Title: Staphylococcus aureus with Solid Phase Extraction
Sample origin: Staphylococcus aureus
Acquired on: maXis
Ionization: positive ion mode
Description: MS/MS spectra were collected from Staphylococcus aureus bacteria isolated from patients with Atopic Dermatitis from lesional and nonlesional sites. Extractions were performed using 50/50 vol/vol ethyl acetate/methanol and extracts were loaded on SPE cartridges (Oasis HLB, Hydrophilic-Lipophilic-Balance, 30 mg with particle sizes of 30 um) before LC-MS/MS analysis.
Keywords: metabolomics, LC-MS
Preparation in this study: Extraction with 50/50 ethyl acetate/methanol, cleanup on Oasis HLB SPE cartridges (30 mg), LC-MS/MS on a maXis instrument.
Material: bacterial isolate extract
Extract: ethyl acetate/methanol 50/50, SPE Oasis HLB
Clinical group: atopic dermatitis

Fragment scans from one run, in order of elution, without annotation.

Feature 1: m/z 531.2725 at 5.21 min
faint (≤ 5 %) | 91.053 / 118.086 / 135.081 / 159.120 / 235.147 / 243.104 / 261.114 / 264.128 / 307.118 / 411.184 / 412.171
moderate (5–20 %) | 120.090 / 133.065 / 397.203
intense (> 20 %) | 119.085 / 263.128 / 531.271

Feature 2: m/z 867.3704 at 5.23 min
faint (≤ 5 %) | 437.195 / 456.164
moderate (5–20 %) | 454.170 / 455.174
intense (> 20 %) | 453.166

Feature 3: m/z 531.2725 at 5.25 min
moderate (5–20 %) | 119.047 / 120.090 / 187.106 / 203.187 / 216.062 / 235.148 / 237.148 / 244.102 / 250.922 / 251.038 / 261.116 / 262.124 / 263.227 / 281.141 / 307.118 / 358.927 / 415.219 / 437.153 / 487.133
intense (> 20 %) | 119.086 / 263.127 / 531.278

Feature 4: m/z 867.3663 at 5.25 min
faint (≤ 5 %) | 185.008 / 201.961 / 275.898 / 388.873 / 437.195 / 454.092 / 456.183 / 691.103 / 863.968
moderate (5–20 %) | 455.168
intense (> 20 %) | 453.169 / 454.168

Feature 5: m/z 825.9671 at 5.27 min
moderate (5–20 %) | 228.893 / 228.934 / 229.927 / 245.880 / 276.912 / 337.964 / 357.943 / 437.190 / 438.194 / 455.952 / 471.923 / 567.118 / 582.927 / 583.948 / 673.936 / 693.933 / 695.916 / 762.051
intense (> 20 %) | 246.866 / 337.901 / 581.924 / 825.960

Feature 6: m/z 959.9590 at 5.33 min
moderate (5–20 %) | 853.219
intense (> 20 %) | 185.100 / 199.069 / 286.141 / 306.912 / 307.112 / 309.116 / 319.371 / 424.946 / 437.186 / 454.174 / 526.803 / 618.750 / 777.795 / 778.331 / 941.016 / 958.004

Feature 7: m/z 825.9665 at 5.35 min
moderate (5–20 %) | 245.890 / 246.995 / 263.902 / 266.876 / 379.916 / 419.915 / 449.895 / 547.984 / 551.516 / 553.121 / 577.988 / 594.760 / 710.935 / 764.084
intense (> 20 %) | 253.938 / 326.031 / 370.888 / 427.896 / 557.026 / 581.945 / 782.885 / 825.970

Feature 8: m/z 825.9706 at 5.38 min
moderate (5–20 %) | 155.074 / 174.938 / 216.105 / 243.975 / 245.892 / 247.884 / 256.976 / 263.909 / 299.171 / 337.891 / 469.925 / 538.041 / 581.900 / 581.933 / 679.300 / 695.973
intense (> 20 %) | 243.881 / 248.896 / 347.784 / 357.913 / 583.935 / 825.966

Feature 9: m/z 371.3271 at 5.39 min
faint (≤ 5 %) | 263.118 / 305.731
moderate (5–20 %) | 240.060 / 257.010 / 273.227 / 316.874 / 320.005 / 353.355
intense (> 20 %) | 85.101 / 371.331

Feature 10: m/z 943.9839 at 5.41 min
intense (> 20 %) | 288.924 / 363.063 / 469.325 / 676.994 / 761.824 / 801.490 / 854.996 / 885.869

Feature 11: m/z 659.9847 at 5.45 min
moderate (5–20 %) | 289.099 / 337.096 / 378.952 / 380.922 / 399.045
intense (> 20 %) | 100.949 / 225.222 / 299.232 / 317.271 / 319.270 / 438.196 / 552.936 / 618.050 / 658.191 / 659.977

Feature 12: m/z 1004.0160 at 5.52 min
moderate (5–20 %) | 183.080 / 296.080 / 346.841 / 377.775 / 399.197 / 444.273 / 454.275 / 523.083 / 533.690 / 536.991 / 652.420 / 769.036 / 832.965 / 922.089 / 945.132 / 965.014 / 991.004 / 1001.134
intense (> 20 %) | 536.841 / 698.010 / 944.004 / 945.008

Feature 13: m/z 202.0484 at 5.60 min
faint (≤ 5 %) | 170.912
moderate (5–20 %) | 143.999
intense (> 20 %) | 177.968 / 202.049

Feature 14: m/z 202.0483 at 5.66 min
moderate (5–20 %) | 93.071 / 95.086 / 98.093
intense (> 20 %) | 202.047

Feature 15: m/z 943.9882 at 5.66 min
faint (≤ 5 %) | 805.333 / 852.073
moderate (5–20 %) | 86.097 / 188.001 / 276.951 / 295.187 / 322.992 / 355.007 / 356.946 / 395.115 / 467.115 / 531.110 / 588.839 / 595.061 / 777.712 / 885.645
intense (> 20 %) | 943.988

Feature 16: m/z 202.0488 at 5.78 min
moderate (5–20 %) | 102.947 / 156.022
intense (> 20 %) | 202.047

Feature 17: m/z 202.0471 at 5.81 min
faint (≤ 5 %) | 180.022
moderate (5–20 %) | 162.043 / 175.039
intense (> 20 %) | 202.048

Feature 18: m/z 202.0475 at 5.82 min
moderate (5–20 %) | 161.977 / 177.977
intense (> 20 %) | 141.167 / 174.049 / 202.048

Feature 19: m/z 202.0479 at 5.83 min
moderate (5–20 %) | 129.956 / 134.994 / 160.961 / 177.980
intense (> 20 %) | 87.036 / 202.050

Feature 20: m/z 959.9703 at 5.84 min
moderate (5–20 %) | 229.920 / 231.073 / 232.265 / 270.847 / 294.162 / 298.969 / 366.130 / 394.125 / 419.455 / 484.860 / 521.861 / 582.463 / 597.156 / 670.303 / 836.677 / 894.928 / 901.391 / 921.001 / 958.034
intense (> 20 %) | 702.881 / 957.974 / 959.968

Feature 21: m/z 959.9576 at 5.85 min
intense (> 20 %) | 261.013 / 307.956 / 324.925 / 346.195 / 378.413 / 409.119 / 428.233 / 524.913 / 549.272 / 566.254 / 568.783 / 702.111 / 764.017 / 767.481 / 837.092 / 859.010 / 899.070 / 911.340 / 922.955 / 944.994 / 957.598 / 957.999

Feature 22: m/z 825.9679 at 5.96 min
faint (≤ 5 %) | 269.975 / 337.955 / 340.672 / 413.171
moderate (5–20 %) | 228.892 / 262.886 / 333.964 / 340.900 / 453.970 / 469.924 / 495.975 / 581.919 / 581.953 / 582.940 / 583.953 / 605.049 / 693.947 / 694.942 / 802.949 / 822.009
intense (> 20 %) | 825.961

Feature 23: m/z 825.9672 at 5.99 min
moderate (5–20 %) | 245.894 / 254.977 / 256.911 / 263.906 / 358.873 / 360.898 / 371.922 / 390.687 / 447.926 / 469.904 / 471.923 / 485.014 / 490.130 / 562.928 / 717.007
intense (> 20 %) | 228.901 / 229.931 / 265.899 / 337.896 / 348.982 / 693.949 / 825.971

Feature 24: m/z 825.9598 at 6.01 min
moderate (5–20 %) | 245.888 / 248.887 / 249.895 / 259.949 / 299.892 / 337.883 / 356.839 / 356.903 / 357.894 / 357.911 / 375.921 / 389.941 / 480.988 / 583.918 / 619.340 / 624.211 / 677.993 / 694.956 / 731.027
intense (> 20 %) | 335.906 / 693.936 / 825.960

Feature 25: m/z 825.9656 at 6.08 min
faint (≤ 5 %) | 537.520 / 599.547 / 700.705
moderate (5–20 %) | 247.890 / 268.907 / 288.918 / 412.851 / 449.901 / 466.122 / 551.500 / 552.835 / 693.967 / 694.985 / 765.492 / 768.487 / 790.915 / 803.998
intense (> 20 %) | 825.977

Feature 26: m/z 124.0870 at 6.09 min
faint (≤ 5 %) | 89.066
intense (> 20 %) | 124.087

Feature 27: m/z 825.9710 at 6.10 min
faint (≤ 5 %) | 566.621
moderate (5–20 %) | 196.954 / 228.887 / 228.911 / 243.895 / 316.978 / 338.893 / 382.865 / 450.937 / 469.928 / 511.987 / 539.954 / 581.912 / 581.938 / 694.968 / 783.093 / 785.420 / 790.005 / 805.010
intense (> 20 %) | 825.977

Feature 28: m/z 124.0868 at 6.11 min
moderate (5–20 %) | 123.043 / 124.030
intense (> 20 %) | 124.088

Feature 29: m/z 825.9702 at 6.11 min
moderate (5–20 %) | 181.151 / 200.077 / 219.082 / 226.914 / 245.897 / 247.885 / 252.080 / 263.907 / 292.857 / 302.947 / 330.947 / 380.932 / 453.944 / 457.155 / 494.993 / 524.337 / 525.955 / 767.512 / 791.001
intense (> 20 %) | 685.257 / 695.943 / 825.959

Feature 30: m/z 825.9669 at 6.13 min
moderate (5–20 %) | 229.121 / 245.894 / 245.944 / 248.886 / 259.937 / 263.907 / 266.881 / 320.913 / 342.194 / 375.906 / 376.843 / 399.239 / 460.902 / 469.930 / 536.876 / 693.929 / 694.935 / 760.800 / 768.456 / 783.455 / 822.025
intense (> 20 %) | 825.973

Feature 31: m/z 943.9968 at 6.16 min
intense (> 20 %) | 156.991 / 198.858 / 365.149 / 467.220 / 496.930 / 607.887 / 625.045 / 647.652 / 708.619 / 758.489 / 767.420 / 795.033 / 848.461

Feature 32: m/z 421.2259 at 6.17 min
faint (≤ 5 %) | 301.111
moderate (5–20 %) | 152.122 / 178.782 / 203.013 / 247.755 / 248.806 / 285.112 / 321.154 / 361.191 / 398.873 / 419.269
intense (> 20 %) | 419.180

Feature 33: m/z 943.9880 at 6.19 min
faint (≤ 5 %) | 137.925 / 889.024 / 900.749 / 941.386
moderate (5–20 %) | 164.926 / 273.100 / 325.201 / 344.905 / 379.280 / 669.788 / 698.997 / 763.261 / 843.842 / 886.905 / 902.308 / 903.022 / 922.349
intense (> 20 %) | 944.000

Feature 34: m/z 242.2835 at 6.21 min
moderate (5–20 %) | 187.111
intense (> 20 %) | 242.284

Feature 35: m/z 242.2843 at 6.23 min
intense (> 20 %) | 242.287

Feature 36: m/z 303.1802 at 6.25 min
faint (≤ 5 %) | 120.987 / 221.810 / 262.002 / 301.147
moderate (5–20 %) | 121.012 / 161.016 / 171.018 / 173.052 / 203.079 / 255.058 / 279.054
intense (> 20 %) | 237.097 / 303.178

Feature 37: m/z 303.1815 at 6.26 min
intense (> 20 %) | 151.110 / 219.094 / 221.104 / 236.903 / 237.097 / 301.141

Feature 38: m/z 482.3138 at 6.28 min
moderate (5–20 %) | 284.277 / 293.083 / 317.249 / 323.224 / 329.990 / 356.872 / 464.281
intense (> 20 %) | 283.262 / 482.313

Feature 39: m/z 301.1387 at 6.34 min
intense (> 20 %) | 111.083 / 167.142 / 204.032 / 245.078 / 265.039 / 285.210 / 297.068 / 299.161

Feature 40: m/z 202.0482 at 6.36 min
faint (≤ 5 %) | 107.494
moderate (5–20 %) | 174.049
intense (> 20 %) | 202.046

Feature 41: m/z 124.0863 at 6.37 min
moderate (5–20 %) | 124.040
intense (> 20 %) | 124.088

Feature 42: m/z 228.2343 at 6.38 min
moderate (5–20 %) | 149.982 / 186.095 / 222.924
intense (> 20 %) | 141.083 / 228.233

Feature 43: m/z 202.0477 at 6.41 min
moderate (5–20 %) | 159.972
intense (> 20 %) | 183.081 / 202.045

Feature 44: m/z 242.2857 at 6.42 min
moderate (5–20 %) | 214.125
intense (> 20 %) | 242.285

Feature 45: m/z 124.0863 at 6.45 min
faint (≤ 5 %) | 123.074
moderate (5–20 %) | 123.117 / 123.953 / 124.046
intense (> 20 %) | 124.087

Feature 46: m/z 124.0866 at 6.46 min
moderate (5–20 %) | 123.073 / 123.091 / 124.038
intense (> 20 %) | 124.089

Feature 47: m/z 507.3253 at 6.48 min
faint (≤ 5 %) | 149.093 / 239.270 / 359.195 / 451.818 / 452.997
moderate (5–20 %) | 155.066 / 185.126 / 357.109 / 421.225 / 449.257 / 488.359
intense (> 20 %) | 507.331

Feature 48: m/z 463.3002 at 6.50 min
faint (≤ 5 %) | 131.970 / 378.185
moderate (5–20 %) | 129.053 / 262.215 / 328.981 / 423.152
intense (> 20 %) | 463.301

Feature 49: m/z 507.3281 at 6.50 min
moderate (5–20 %) | 171.062 / 280.988 / 324.874 / 333.162 / 465.011 / 467.327 / 504.286 / 505.272 / 505.321
intense (> 20 %) | 507.327

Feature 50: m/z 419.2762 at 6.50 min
faint (≤ 5 %) | 238.111 / 278.285 / 348.822
moderate (5–20 %) | 156.946 / 164.911 / 217.003 / 217.057 / 354.294 / 417.373
intense (> 20 %) | 419.280

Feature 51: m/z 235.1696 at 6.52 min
intense (> 20 %) | 229.987 / 235.169

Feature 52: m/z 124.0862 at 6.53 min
faint (≤ 5 %) | 124.202
moderate (5–20 %) | 124.039
intense (> 20 %) | 123.086 / 124.087

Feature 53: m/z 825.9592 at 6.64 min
intense (> 20 %) | 198.960 / 244.877 / 247.879 / 259.931 / 263.907 / 270.928 / 295.873 / 304.955 / 337.907 / 355.922 / 399.915 / 401.965 / 533.924 / 559.925 / 561.987 / 587.532 / 603.207 / 655.281 / 693.933 / 715.938 / 739.448 / 821.989

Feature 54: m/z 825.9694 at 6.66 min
moderate (5–20 %) | 198.976 / 245.897 / 317.885 / 341.212 / 430.920 / 447.921 / 451.215 / 489.036 / 536.436 / 540.262 / 587.556 / 693.859 / 822.027
intense (> 20 %) | 122.912 / 221.935 / 232.925 / 247.892 / 264.872 / 469.924 / 507.262 / 545.945 / 825.973

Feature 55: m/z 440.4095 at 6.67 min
faint (≤ 5 %) | 340.273 / 355.278
moderate (5–20 %) | 123.121 / 184.173 / 283.246 / 283.278 / 300.286 / 420.933
intense (> 20 %) | 340.325 / 440.414

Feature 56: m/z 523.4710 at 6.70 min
faint (≤ 5 %) | 164.944
moderate (5–20 %) | 356.372 / 373.206 / 387.192 / 404.174 / 476.928 / 521.270 / 521.361
intense (> 20 %) | 95.084 / 523.472

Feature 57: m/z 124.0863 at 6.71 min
faint (≤ 5 %) | 120.158
intense (> 20 %) | 124.087

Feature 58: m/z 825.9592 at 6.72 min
faint (≤ 5 %) | 319.921
moderate (5–20 %) | 198.975 / 258.924 / 269.938 / 314.896 / 337.890 / 339.897 / 350.988 / 427.013 / 447.915 / 518.974 / 579.967 / 583.148 / 583.921 / 695.938
intense (> 20 %) | 263.904 / 825.960

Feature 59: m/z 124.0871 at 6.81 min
moderate (5–20 %) | 99.944 / 113.964
intense (> 20 %) | 124.085

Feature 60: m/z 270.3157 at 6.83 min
moderate (5–20 %) | 240.067
intense (> 20 %) | 270.316

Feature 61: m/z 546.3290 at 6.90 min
moderate (5–20 %) | 119.085 / 228.055 / 264.053 / 280.168 / 287.158 / 308.828 / 321.110 / 374.750 / 416.189 / 430.203 / 484.311 / 488.216 / 488.260 / 509.280
intense (> 20 %) | 263.044 / 319.113 / 375.170 / 376.172 / 431.217 / 431.234 / 487.297 / 488.292

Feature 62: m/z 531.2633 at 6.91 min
moderate (5–20 %) | 287.296 / 319.099 / 352.861 / 363.923 / 375.462 / 375.804 / 376.172 / 431.242 / 488.298 / 509.700 / 515.221
intense (> 20 %) | 311.298 / 531.266

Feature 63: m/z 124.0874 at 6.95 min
moderate (5–20 %) | 124.061 / 124.181
intense (> 20 %) | 123.093 / 124.089
